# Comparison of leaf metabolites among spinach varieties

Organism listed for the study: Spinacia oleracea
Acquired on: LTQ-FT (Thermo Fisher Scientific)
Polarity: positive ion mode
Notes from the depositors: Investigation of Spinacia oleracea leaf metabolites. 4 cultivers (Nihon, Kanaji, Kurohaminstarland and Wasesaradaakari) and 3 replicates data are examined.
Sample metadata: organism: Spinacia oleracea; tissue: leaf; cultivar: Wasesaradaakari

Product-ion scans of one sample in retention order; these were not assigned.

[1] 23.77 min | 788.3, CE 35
355.2,7
492.1,9
522.0,20
540.1,100
739.9,22
770.1,8

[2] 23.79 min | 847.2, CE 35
270.2,13
291.2,14
339.3,55
347.1,100
389.4,24
398.4,9
490.4,36
492.2,5
508.9,39
517.1,7
518.3,7
654.4,6
667.2,9
672.8,8
680.4,36
685.1,16
772.6,10
829.3,43

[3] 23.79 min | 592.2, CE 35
177.2,26
344.1,100

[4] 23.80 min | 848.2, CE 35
291.0,11
292.3,16
339.0,24
340.2,28
347.1,100
348.0,24
425.5,15
491.3,26
492.2,61
509.3,17
510.1,18
518.6,22
524.1,13
686.3,24
701.0,40
775.1,18
785.1,15
819.0,43

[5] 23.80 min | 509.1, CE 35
333.1,100
347.1,39

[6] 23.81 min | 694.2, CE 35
213.3,14
320.8,18
343.3,9
361.0,13
375.3,4
484.9,24
595.5,8
618.3,4
643.9,13
644.5,4
657.5,8
658.4,24
662.1,44
676.0,100

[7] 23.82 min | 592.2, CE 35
177.2,24
344.1,100

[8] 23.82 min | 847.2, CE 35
259.2,14
291.1,24
323.2,43
344.3,9
347.3,52
394.2,100
405.2,14
492.3,15
518.1,78
653.8,17
679.9,54
680.6,8
685.2,76
727.5,24
748.7,19
772.3,40
817.6,65
829.1,24

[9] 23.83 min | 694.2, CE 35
251.1,9
279.2,8
280.0,10
293.3,10
320.9,75
446.6,7
467.0,28
484.1,8
485.0,7
517.8,7
537.3,17
565.2,10
603.0,9
626.3,14
644.0,41
658.3,66
662.2,43
676.1,100

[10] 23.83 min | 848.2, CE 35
292.1,48
308.1,27
324.1,38
395.1,80
489.8,30
491.0,34
493.2,34
519.2,48
524.1,36
655.1,35
679.8,38
680.5,43
681.4,28
686.2,100
695.3,86
716.3,53
785.0,36
829.0,22

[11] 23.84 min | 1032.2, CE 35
604.1,47
854.4,58
870.1,100
1014.0,63

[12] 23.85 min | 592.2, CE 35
177.1,24
344.2,100
